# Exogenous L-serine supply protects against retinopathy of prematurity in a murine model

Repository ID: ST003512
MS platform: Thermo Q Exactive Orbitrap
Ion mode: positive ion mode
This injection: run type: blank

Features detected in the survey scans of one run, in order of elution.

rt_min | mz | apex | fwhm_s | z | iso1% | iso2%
14.37 | 159.0760 | 6.2e3 | 18 | - | - | -
14.39 | 203.1385 | 6.1e3 | 89 | - | - | -
14.39 | 200.0578 | 5.9e3 | 12 | - | - | -
14.41 | 262.9061 | 1.1e4 | 77 | - | - | -
14.41 | 74.1087 | 7.6e3 | 12 | - | - | -
14.43 | 111.0442 | 7.9e3 | 30 | - | - | -
14.46 | 232.1649 | 7.8e3 | 66 | - | - | -
14.46 | 75.0558 | 7.8e3 | 177 | - | - | -
14.46 | 236.9975 | 6.4e3 | 37 | - | - | -
14.46 | 204.0137 | 6.3e3 | 62 | - | - | -
14.48 | 129.1021 | 4.0e4 | 79 | - | - | -
14.50 | 241.1287 | 1.6e4 | 11 | - | - | -
14.53 | 284.3303 | 7.0e3 | 32 | - | - | -
14.53 | 164.9201 | 6.7e3 | 18 | - | - | -
14.57 | 236.8986 | 2.6e4 | 114 | - | - | -
14.57 | 99.0808 | 7.1e3 | 77 | - | - | -
14.57 | 81.0704 | 6.1e3 | 21 | - | - | -
14.57 | 299.2572 | 5.8e3 | 11 | - | - | -
14.60 | 190.0503 | 1.9e4 | 163 | - | - | -
14.60 | 219.1333 | 9.6e3 | 11 | - | - | -
14.60 | 340.8833 | 8.6e3 | 98 | - | - | -
14.60 | 196.9539 | 7.2e3 | 25 | - | - | -
14.60 | 243.2060 | 5.8e3 | 37 | - | - | -
14.62 | 303.2157 | 1.9e4 | 5 | - | - | -
14.62 | 347.2420 | 1.9e4 | 5 | - | - | -
14.62 | 155.0699 | 1.6e4 | 17 | - | - | -
14.62 | 388.3411 | 9.9e3 | 124 | - | - | -
14.62 | 416.3725 | 9.1e3 | 35 | - | - | -
14.62 | 78.3375 | 5.9e3 | 32 | - | - | -
14.62 | 224.9874 | 5.9e3 | 59 | - | - | -
14.64 | 290.9048 | 6.8e3 | 32 | - | - | -
14.64 | 163.0750 | 6.3e3 | 69 | - | - | -
14.69 | 156.1015 | 7.1e3 | 113 | - | - | -
14.69 | 264.0404 | 6.0e3 | 25 | - | - | -
14.76 | 254.1605 | 6.0e3 | 15 | - | - | -
14.78 | 145.1332 | 9.1e3 | 163 | - | - | -
14.78 | 172.1188 | 8.7e3 | 11 | - | - | -
14.78 | 272.1708 | 6.6e3 | 50 | - | - | -
14.78 | 244.0922 | 6.2e3 | 17 | - | - | -
14.82 | 194.1017 | 5.8e3 | 33 | - | - | -
14.85 | 84.4305 | 7.2e3 | 47 | - | - | -
14.85 | 140.0816 | 7.1e3 | 170 | - | - | -
14.85 | 179.0633 | 6.5e3 | 19 | - | - | -
14.87 | 225.0938 | 1.3e4 | 138 | - | - | -
14.87 | 160.1077 | 6.2e3 | 21 | - | - | -
14.87 | 184.0600 | 5.8e3 | 40 | - | - | -
14.89 | 464.0805 | 4.5e4 | 10 | - | - | -
14.89 | 486.0624 | 1.4e4 | 8 | - | - | -
14.89 | 180.9035 | 1.2e4 | 114 | - | - | -
14.89 | 137.0456 | 6.4e3 | 14 | - | - | -
14.92 | 144.9508 | 2.3e4 | 21 | - | - | -
14.92 | 145.0969 | 5.8e3 | 24 | - | - | -
14.94 | 145.0140 | 2.1e4 | 7 | - | - | -
14.94 | 537.0978 | 1.9e4 | 10 | - | - | -
14.94 | 191.1102 | 7.4e3 | 83 | - | - | -
14.94 | 292.1202 | 7.1e3 | 70 | - | - | -
14.94 | 142.0861 | 5.9e3 | 43 | - | - | -
14.94 | 309.2262 | 5.8e3 | 7 | - | - | -
14.94 | 352.9081 | 5.8e3 | 11 | - | - | -
14.96 | 103.0869 | 2.6e4 | 21 | - | - | -
14.96 | 601.1940 | 8.4e3 | 28 | - | - | -
14.96 | 288.2022 | 8.1e3 | 171 | - | - | -
14.96 | 200.0731 | 7.5e3 | 325 | - | - | -
14.96 | 226.1294 | 7.4e3 | 127 | - | - | -
14.96 | 111.0806 | 6.9e3 | 32 | - | - | -
14.96 | 110.0602 | 6.6e3 | 61 | - | - | -
14.99 | 316.2838 | 6.7e3 | 98 | - | - | -
15.01 | 108.0558 | 6.5e3 | 32 | - | - | -
15.03 | 242.9067 | 9.1e3 | 81 | - | - | -
15.03 | 299.2572 | 5.9e3 | 21 | - | - | -
15.06 | 331.0630 | 7.3e3 | 50 | - | - | -
15.06 | 92.0710 | 6.9e3 | 25 | - | - | -
15.06 | 436.1958 | 6.5e3 | 18 | - | - | -
15.06 | 122.1055 | 6.1e3 | 177 | - | - | -
15.06 | 240.0710 | 5.9e3 | 26 | - | - | -
15.10 | 138.0911 | 5.9e3 | 51 | - | - | -
15.12 | 73.0847 | 1.1e4 | 105 | - | - | -
15.12 | 112.0758 | 5.9e3 | 84 | - | - | -
15.15 | 160.1804 | 1.4e4 | 152 | - | - | -
15.17 | 200.1833 | 7.0e3 | 21 | - | - | -
15.17 | 124.1120 | 6.0e3 | 70 | - | - | -
15.22 | 164.9202 | 5.9e3 | 17 | - | - | -
15.24 | 290.9049 | 6.9e3 | 19 | - | - | -
15.24 | 161.0237 | 6.9e3 | 18 | - | - | -
15.24 | 94.9300 | 6.4e3 | 23 | - | - | -
15.26 | 118.0319 | 7.0e3 | 297 | - | - | -
15.29 | 205.1178 | 1.1e4 | 11 | - | - | -
15.29 | 175.1437 | 5.8e3 | 75 | - | - | -
15.31 | 256.9480 | 3.2e4 | 19 | - | - | -
15.31 | 146.1649 | 1.4e4 | 164 | - | - | -
15.31 | 283.8853 | 1.1e4 | 10 | - | - | -
15.31 | 299.8591 | 6.5e3 | 5 | - | - | -
15.33 | 261.9035 | 2.0e4 | 11 | - | - | -
15.35 | 290.1450 | 1.4e4 | 14 | - | - | -
15.35 | 118.1227 | 1.1e4 | 47 | - | - | -
15.35 | 196.9539 | 7.3e3 | 59 | - | - | -
15.38 | 617.9467 | 1.3e4 | 37 | - | - | -
15.38 | 146.9485 | 9.4e3 | 68 | - | - | -
15.38 | 706.2257 | 8.5e3 | 6 | - | - | -
15.38 | 115.0754 | 7.5e3 | 469 | - | - | -
15.38 | 152.1066 | 6.1e3 | 76 | - | - | -
15.40 | 262.1391 | 2.1e4 | 10 | - | - | -
15.40 | 73.0654 | 8.6e3 | 51 | - | - | -
15.40 | 74.0857 | 7.9e3 | 26 | - | - | -
15.42 | 229.1904 | 6.8e3 | 49 | - | - | -
15.42 | 292.1203 | 6.3e3 | 17 | - | - | -
15.45 | 145.0134 | 2.3e4 | 35 | - | - | -
15.45 | 164.9951 | 5.8e3 | 17 | - | - | -
15.47 | 106.0528 | 6.2e3 | 21 | - | - | -
15.47 | 314.2681 | 5.8e3 | 33 | - | - | -
15.49 | 617.8215 | 1.1e4 | 29 | - | - | -
15.49 | 706.0824 | 9.5e3 | 18 | - | - | -
15.49 | 88.0220 | 6.3e3 | 76 | - | - | -
15.49 | 213.1592 | 6.3e3 | 26 | - | - | -
15.51 | 618.1981 | 1.1e4 | 25 | - | - | -
15.51 | 288.2750 | 9.6e3 | 151 | - | - | -
15.51 | 357.1461 | 6.9e3 | 30 | - | - | -
15.51 | 98.0604 | 6.5e3 | 55 | - | - | -
15.54 | 618.0718 | 1.5e4 | 19 | - | - | -
15.56 | 304.1607 | 3.8e4 | 12 | - | - | -
15.56 | 371.1620 | 6.8e3 | 8 | - | - | -
15.58 | 264.0852 | 8.0e3 | 59 | - | - | -
15.58 | 113.0540 | 6.6e3 | 144 | - | - | -
15.58 | 81.0704 | 6.2e3 | 82 | - | - | -
15.61 | 258.9460 | 7.4e3 | 120 | - | - | -
15.61 | 379.2370 | 6.9e3 | 72 | - | - | -
15.63 | 235.0602 | 3.7e4 | 144 | - | - | -
15.63 | 365.1045 | 1.2e4 | 155 | - | - | -
15.63 | 160.0753 | 1.1e4 | 17 | - | - | -
15.63 | 255.9741 | 6.1e3 | 93 | - | - | -
15.65 | 156.1492 | 9.3e3 | 174 | - | - | -
15.65 | 243.2061 | 6.6e3 | 20 | - | - | -
15.65 | 138.0659 | 6.6e3 | 14 | - | - | -
15.68 | 705.9378 | 6.1e3 | 12 | - | - | -
15.70 | 365.0476 | 1.9e4 | 153 | - | - | -
15.70 | 621.4422 | 1.5e4 | 7 | - | - | -
15.70 | 226.0910 | 9.2e3 | 407 | - | - | -
15.70 | 210.0966 | 7.9e3 | 48 | - | - | -
15.70 | 224.9875 | 6.1e3 | 31 | - | - | -
15.72 | 276.1546 | 3.5e4 | 9 | - | - | -
15.72 | 382.0137 | 2.4e4 | 10 | - | - | -
15.72 | 401.0495 | 1.1e4 | 9 | - | - | -
15.72 | 240.0495 | 9.2e3 | 7 | - | - | -
15.72 | 89.0714 | 8.6e3 | 260 | - | - | -
15.72 | 179.9774 | 8.4e3 | 202 | - | - | -
15.72 | 137.1071 | 8.3e3 | 252 | - | - | -
15.72 | 400.0532 | 7.9e3 | 7 | - | - | -
15.72 | 256.9720 | 7.3e3 | 35 | - | - | -
15.72 | 121.0145 | 6.0e3 | 26 | - | - | -
15.72 | 156.1015 | 6.0e3 | 7 | - | - | -
15.74 | 194.0442 | 4.7e4 | 9 | - | - | -
15.74 | 276.0706 | 4.4e4 | 9 | - | - | -
15.74 | 212.0547 | 3.6e4 | 9 | - | - | -
15.74 | 286.0549 | 3.2e4 | 9 | - | - | -
15.74 | 258.0601 | 3.2e4 | 9 | - | - | -
15.74 | 84.0449 | 2.6e4 | 13 | - | - | -
15.74 | 665.1271 | 2.4e4 | 7 | - | - | -
15.74 | 388.0217 | 2.0e4 | 10 | - | - | -
15.74 | 422.0350 | 1.6e4 | 9 | - | - | -
15.74 | 403.9955 | 9.4e3 | 9 | - | - | -
15.74 | 166.0495 | 8.7e3 | 14 | - | - | -
15.74 | 464.0163 | 7.3e3 | 6 | - | - | -
15.74 | 176.0337 | 7.1e3 | 9 | - | - | -
15.74 | 184.0600 | 6.6e3 | 22 | - | - | -
15.77 | 191.1102 | 7.0e3 | 104 | - | - | -
15.77 | 190.1262 | 6.1e3 | 32 | - | - | -
15.79 | 145.0142 | 2.0e4 | 17 | - | - | -
15.79 | 116.0819 | 9.2e3 | 175 | - | - | -
15.79 | 341.0025 | 7.9e3 | 6 | - | - | -
15.82 | 621.1930 | 1.1e4 | 18 | - | - | -
15.82 | 221.7348 | 6.0e3 | 79 | - | - | -
15.82 | 134.1173 | 5.8e3 | 22 | - | - | -
15.84 | 265.0338 | 7.5e3 | 72 | - | - | -
15.84 | 138.0911 | 6.8e3 | 100 | - | - | -
15.84 | 379.2370 | 5.8e3 | 59 | - | - | -
15.86 | 710.0761 | 2.8e4 | 23 | - | - | -
15.89 | 285.1468 | 1.0e4 | 167 | - | - | -
15.89 | 828.4226 | 1.0e4 | 21 | - | - | -
15.89 | 993.7037 | 6.8e3 | 18 | - | - | -
15.89 | 94.0655 | 6.0e3 | 57 | - | - | -
15.91 | 233.1489 | 1.9e4 | 11 | - | - | -
15.91 | 621.3176 | 1.5e4 | 21 | - | - | -
15.91 | 828.0872 | 1.4e4 | 24 | - | - | -
15.91 | 144.1017 | 6.9e3 | 21 | - | - | -
15.91 | 416.3723 | 6.6e3 | 80 | - | - | -
15.93 | 349.0736 | 3.9e4 | 152 | - | - | -
15.93 | 709.9324 | 3.2e4 | 18 | - | - | -
15.93 | 279.0109 | 2.8e4 | 120 | - | - | -
15.93 | 710.2195 | 1.9e4 | 22 | - | - | -
15.93 | 828.2553 | 1.4e4 | 19 | - | - | -
15.93 | 709.6460 | 6.8e3 | 14 | - | - | -
15.93 | 314.2680 | 5.8e3 | 21 | - | - | -
15.96 | 709.7885 | 1.9e4 | 7 | - | - | -
15.96 | 357.1461 | 6.7e3 | 18 | - | - | -
15.96 | 371.1617 | 6.4e3 | 43 | - | - | -
15.96 | 114.1111 | 6.3e3 | 29 | - | - | -
15.98 | 230.0492 | 1.8e4 | 138 | - | - | -
16.00 | 298.9019 | 2.2e4 | 54 | - | - | -
16.00 | 710.3627 | 1.2e4 | 31 | - | - | -
16.00 | 391.9596 | 9.8e3 | 117 | - | - | -
16.00 | 294.8763 | 8.8e3 | 112 | - | - | -
16.00 | 78.3378 | 6.8e3 | 104 | - | - | -
16.00 | 352.9081 | 6.4e3 | 86 | - | - | -
16.02 | 827.9204 | 8.8e3 | 29 | - | - | -
16.05 | 206.0242 | 1.5e4 | 123 | - | - | -
16.05 | 283.0443 | 1.4e4 | 127 | - | - | -
16.05 | 299.0189 | 9.1e3 | 155 | - | - | -
16.05 | 158.1172 | 7.9e3 | 344 | - | - | -
16.05 | 298.0209 | 7.7e3 | 134 | - | - | -
16.05 | 163.0749 | 6.9e3 | 40 | - | - | -
16.05 | 436.1958 | 6.7e3 | 12 | - | - | -
16.07 | 175.1185 | 4.0e4 | 174 | - | - | -
16.07 | 368.8820 | 7.6e3 | 47 | - | - | -
16.07 | 294.9718 | 7.3e3 | 115 | - | - | -
16.09 | 240.9974 | 2.0e4 | 133 | - | - | -
16.09 | 120.0948 | 1.3e4 | 25 | - | - | -
16.12 | 264.0365 | 9.1e3 | 104 | - | - | -
16.14 | 212.1639 | 6.7e3 | 61 | - | - | -
16.14 | 231.0653 | 6.5e3 | 54 | - | - | -
16.14 | 264.0404 | 6.2e3 | 50 | - | - | -
16.16 | 245.0235 | 4.8e4 | 156 | - | - | -
16.16 | 70.0657 | 4.2e4 | 37 | - | - | -
16.16 | 75.0761 | 3.3e4 | 22 | - | - | -
16.16 | 112.0871 | 1.5e4 | 34 | - | - | -
16.16 | 374.9986 | 6.5e3 | 80 | - | - | -
16.18 | 241.0308 | 8.4e3 | 148 | - | - | -
16.18 | 196.9539 | 7.9e3 | 54 | - | - | -
16.18 | 227.1132 | 6.7e3 | 32 | - | - | -
16.18 | 187.1436 | 5.8e3 | 12 | - | - | -
16.25 | 89.1078 | 4.1e4 | 173 | - | - | -
16.25 | 84.4296 | 7.6e3 | 88 | - | - | -
16.25 | 217.9496 | 6.0e3 | 50 | - | - | -
16.28 | 78.9562 | 1.9e4 | 155 | - | - | -
16.28 | 115.0867 | 9.1e3 | 54 | - | - | -
16.28 | 264.9539 | 8.0e3 | 45 | - | - | -
16.28 | 169.1331 | 7.1e3 | 144 | - | - | -
16.30 | 242.9721 | 2.1e4 | 130 | - | - | -
16.30 | 105.1025 | 1.3e4 | 134 | - | - | -
16.30 | 140.9588 | 9.7e3 | 115 | - | - | -
16.30 | 132.0473 | 8.2e3 | 388 | - | - | -
16.30 | 253.9452 | 7.1e3 | 112 | - | - | -
16.30 | 213.1591 | 5.8e3 | 15 | - | - | -
16.32 | 254.9745 | 5.4e4 | 157 | - | - | -
16.32 | 144.9273 | 4.5e4 | 139 | - | - | -
16.32 | 240.0002 | 2.9e4 | 145 | - | - | -
16.32 | 144.9499 | 2.4e4 | 68 | - | - | -
16.32 | 332.9516 | 1.5e4 | 111 | - | - | -
16.32 | 248.1113 | 8.2e3 | 48 | - | - | -
16.32 | 160.1441 | 7.1e3 | 19 | - | - | -
16.35 | 396.9151 | 1.2e4 | 115 | - | - | -
16.35 | 359.0246 | 1.1e4 | 94 | - | - | -
16.35 | 161.0237 | 6.8e3 | 51 | - | - | -
16.35 | 265.0797 | 6.7e3 | 45 | - | - | -
16.35 | 179.0632 | 6.1e3 | 38 | - | - | -
16.35 | 300.8843 | 6.0e3 | 29 | - | - | -
16.35 | 134.1173 | 5.8e3 | 41 | - | - | -
16.37 | 264.0852 | 1.1e4 | 48 | - | - | -
16.39 | 220.9902 | 1.5e4 | 104 | - | - | -
16.39 | 275.9271 | 7.4e3 | 117 | - | - | -
16.39 | 162.9287 | 6.8e3 | 98 | - | - | -
16.39 | 157.0281 | 5.9e3 | 17 | - | - | -
16.41 | 137.9836 | 7.2e3 | 170 | - | - | -
16.44 | 316.9778 | 2.9e4 | 138 | - | - | -
16.44 | 160.9010 | 1.5e4 | 55 | - | - | -
16.44 | 290.9048 | 6.5e3 | 64 | - | - | -
16.48 | 278.9023 | 1.7e4 | 116 | - | - | -
16.51 | 307.0267 | 3.2e4 | 135 | - | - | -
16.51 | 277.0886 | 2.1e4 | 135 | - | - | -
16.51 | 282.0470 | 1.9e4 | 112 | - | - | -
16.51 | 274.9309 | 1.3e4 | 54 | - | - | -
16.51 | 96.9577 | 1.2e4 | 123 | - | - | -
16.51 | 341.0142 | 7.2e3 | 43 | - | - | -
16.53 | 177.0866 | 7.2e3 | 12 | - | - | -
16.53 | 318.9379 | 6.5e3 | 50 | - | - | -
16.53 | 164.9951 | 6.1e3 | 28 | - | - | -
16.55 | 293.0624 | 9.5e3 | 141 | - | - | -
16.58 | 131.1177 | 2.7e4 | 18 | - | - | -
16.58 | 323.0006 | 1.5e4 | 146 | - | - | -
16.58 | 218.9358 | 1.5e4 | 137 | - | - | -
16.58 | 242.1047 | 7.0e3 | 153 | - | - | -
16.58 | 201.0051 | 7.0e3 | 56 | - | - | -
16.58 | 159.1124 | 6.3e3 | 14 | - | - | -
16.58 | 299.9635 | 5.9e3 | 37 | - | - | -
16.60 | 208.9902 | 6.4e3 | 47 | - | - | -
16.60 | 331.0631 | 6.0e3 | 52 | - | - | -
16.64 | 140.1067 | 1.1e4 | 457 | - | - | -
16.64 | 228.1448 | 9.5e3 | 16 | - | - | -
16.67 | 257.9544 | 1.2e4 | 137 | - | - | -
16.67 | 244.1900 | 7.9e3 | 260 | - | - | -
16.67 | 212.1639 | 6.6e3 | 57 | - | - | -
16.69 | 225.0414 | 1.2e4 | 53 | - | - | -
16.69 | 378.8206 | 1.2e4 | 35 | - | - | -
16.69 | 166.0859 | 9.8e3 | 87 | - | - | -
16.69 | 192.0319 | 7.2e3 | 22 | - | - | -
16.69 | 137.0455 | 6.7e3 | 33 | - | - | -
16.71 | 437.9228 | 1.3e4 | 28 | - | - | -
16.71 | 236.9156 | 8.8e3 | 365 | - | - | -
16.71 | 154.0859 | 8.8e3 | 296 | - | - | -
16.71 | 97.0400 | 7.4e3 | 50 | - | - | -
16.71 | 337.8892 | 6.5e3 | 24 | - | - | -
16.74 | 264.8916 | 1.5e4 | 10 | - | - | -
16.74 | 75.0558 | 7.7e3 | 53 | - | - | -
16.74 | 771.7812 | 7.7e3 | 7 | - | - | -
16.74 | 518.7602 | 7.3e3 | 12 | - | - | -
16.74 | 198.1482 | 6.1e3 | 11 | - | - | -
16.76 | 502.7863 | 3.4e4 | 16 | - | - | -
16.76 | 285.9632 | 1.8e4 | 20 | - | - | -
16.76 | 759.7109 | 7.4e3 | 5 | - | - | -
16.76 | 206.1017 | 7.2e3 | 17 | - | - | -
16.76 | 535.7774 | 6.4e3 | 11 | - | - | -
16.76 | 175.9716 | 6.3e3 | 103 | - | - | -
16.76 | 111.0806 | 6.2e3 | 35 | - | - | -
16.76 | 88.4361 | 6.1e3 | 162 | - | - | -
16.76 | 260.9638 | 5.9e3 | 24 | - | - | -
16.78 | 340.8646 | 4.8e4 | 33 | - | - | -
16.78 | 279.9139 | 4.3e4 | 24 | - | - | -
16.78 | 262.0498 | 3.0e4 | 23 | - | - | -
16.78 | 360.9051 | 2.6e4 | 31 | - | - | -
16.78 | 145.0136 | 2.4e4 | 12 | - | - | -
16.78 | 319.8787 | 2.1e4 | 26 | - | - | -
16.78 | 754.7555 | 1.7e4 | 8 | - | - | -
16.78 | 546.7500 | 1.7e4 | 24 | - | - | -
16.78 | 540.7428 | 1.6e4 | 22 | - | - | -
16.78 | 359.9454 | 1.5e4 | 20 | - | - | -
16.78 | 776.7377 | 1.4e4 | 11 | - | - | -
16.78 | 535.7881 | 1.2e4 | 9 | - | - | -
16.78 | 147.0760 | 9.7e3 | 39 | - | - | -
16.78 | 258.9291 | 9.6e3 | 21 | - | - | -
16.78 | 249.1841 | 9.3e3 | 245 | - | - | -
16.78 | 781.6932 | 8.5e3 | 13 | - | - | -
16.78 | 416.3724 | 8.2e3 | 88 | - | - | -
16.78 | 364.9010 | 8.1e3 | 43 | - | - | -
16.78 | 136.1118 | 7.5e3 | 123 | - | - | -
16.78 | 442.8783 | 7.0e3 | 42 | - | - | -
16.78 | 198.9913 | 6.9e3 | 30 | - | - | -
16.78 | 163.0749 | 6.6e3 | 187 | - | - | -
16.78 | 144.0653 | 6.3e3 | 13 | - | - | -
16.78 | 78.3378 | 6.2e3 | 52 | - | - | -
16.78 | 235.1685 | 5.9e3 | 23 | - | - | -
16.78 | 166.0495 | 5.9e3 | 19 | - | - | -
16.78 | 322.0759 | 5.8e3 | 8 | - | - | -
16.78 | 165.0593 | 5.8e3 | 107 | - | - | -
16.80 | 524.7684 | 4.5e4 | 17 | - | - | -
16.80 | 307.9451 | 1.9e4 | 33 | - | - | -
16.80 | 280.8594 | 1.4e4 | 17 | - | - | -
16.80 | 356.8384 | 1.4e4 | 34 | - | - | -
16.80 | 224.9875 | 8.5e3 | 63 | - | - | -
16.80 | 191.0728 | 8.3e3 | 296 | - | - | -
16.80 | 138.0547 | 7.5e3 | 48 | - | - | -
16.80 | 100.0396 | 7.0e3 | 43 | - | - | -
16.80 | 185.0762 | 6.9e3 | 34 | - | - | -
16.80 | 204.0861 | 6.5e3 | 15 | - | - | -
16.80 | 134.0266 | 6.1e3 | 7 | - | - | -
16.83 | 105.9536 | 3.3e4 | 81 | - | - | -
16.83 | 286.1129 | 2.0e4 | 31 | - | - | -
16.83 | 174.1597 | 1.9e4 | 64 | - | - | -
16.83 | 257.8559 | 1.8e4 | 17 | - | - | -
16.83 | 267.0342 | 1.6e4 | 66 | - | - | -
16.83 | 562.7245 | 1.1e4 | 23 | - | - | -
16.83 | 120.0656 | 9.6e3 | 56 | - | - | -
16.83 | 81.0704 | 6.9e3 | 67 | - | - | -
16.83 | 151.0113 | 6.4e3 | 100 | - | - | -
16.83 | 356.2899 | 5.9e3 | 41 | - | - | -
16.85 | 122.0080 | 8.8e3 | 83 | - | - | -
16.85 | 204.0137 | 8.5e3 | 119 | - | - | -
16.85 | 240.0710 | 7.8e3 | 63 | - | - | -
16.85 | 187.1436 | 7.1e3 | 89 | - | - | -
16.85 | 308.0901 | 6.5e3 | 27 | - | - | -
16.85 | 173.0804 | 5.8e3 | 107 | - | - | -
16.87 | 144.9499 | 2.3e4 | 23 | - | - | -
16.87 | 325.8958 | 1.4e4 | 39 | - | - | -
16.87 | 156.9613 | 1.4e4 | 139 | - | - | -
16.87 | 341.8605 | 1.2e4 | 28 | - | - | -
16.87 | 222.0242 | 1.1e4 | 98 | - | - | -
16.87 | 74.0853 | 9.8e3 | 122 | - | - | -
16.87 | 354.1387 | 8.4e3 | 24 | - | - | -
16.87 | 99.0920 | 7.8e3 | 144 | - | - | -
16.87 | 302.8413 | 6.8e3 | 31 | - | - | -
16.87 | 177.0573 | 6.6e3 | 122 | - | - | -
16.87 | 135.1013 | 6.2e3 | 22 | - | - | -
16.87 | 314.2679 | 6.1e3 | 33 | - | - | -
16.87 | 112.0394 | 6.0e3 | 23 | - | - | -
16.87 | 133.9622 | 5.8e3 | 41 | - | - | -
16.89 | 362.8464 | 1.8e4 | 39 | - | - | -
16.89 | 199.9847 | 1.8e4 | 377 | - | - | -
16.89 | 316.8171 | 1.3e4 | 31 | - | - | -
16.89 | 224.0479 | 1.0e4 | 41 | - | - | -
16.89 | 258.9748 | 9.0e3 | 200 | - | - | -
16.89 | 347.1439 | 7.4e3 | 30 | - | - | -
16.89 | 283.0111 | 6.4e3 | 35 | - | - | -
16.91 | 198.9874 | 2.4e4 | 376 | - | - | -
16.91 | 224.0442 | 1.7e4 | 212 | - | - | -
16.91 | 296.0448 | 1.2e4 | 44 | - | - | -
16.91 | 156.1016 | 6.5e3 | 74 | - | - | -
16.91 | 330.1026 | 6.3e3 | 30 | - | - | -
16.94 | 252.1254 | 1.1e4 | 285 | - | - | -
16.94 | 420.8309 | 7.0e3 | 24 | - | - | -
16.98 | 306.8511 | 3.9e4 | 50 | - | - | -
16.98 | 304.1234 | 3.3e4 | 35 | - | - | -
16.98 | 148.0601 | 3.3e4 | 37 | - | - | -
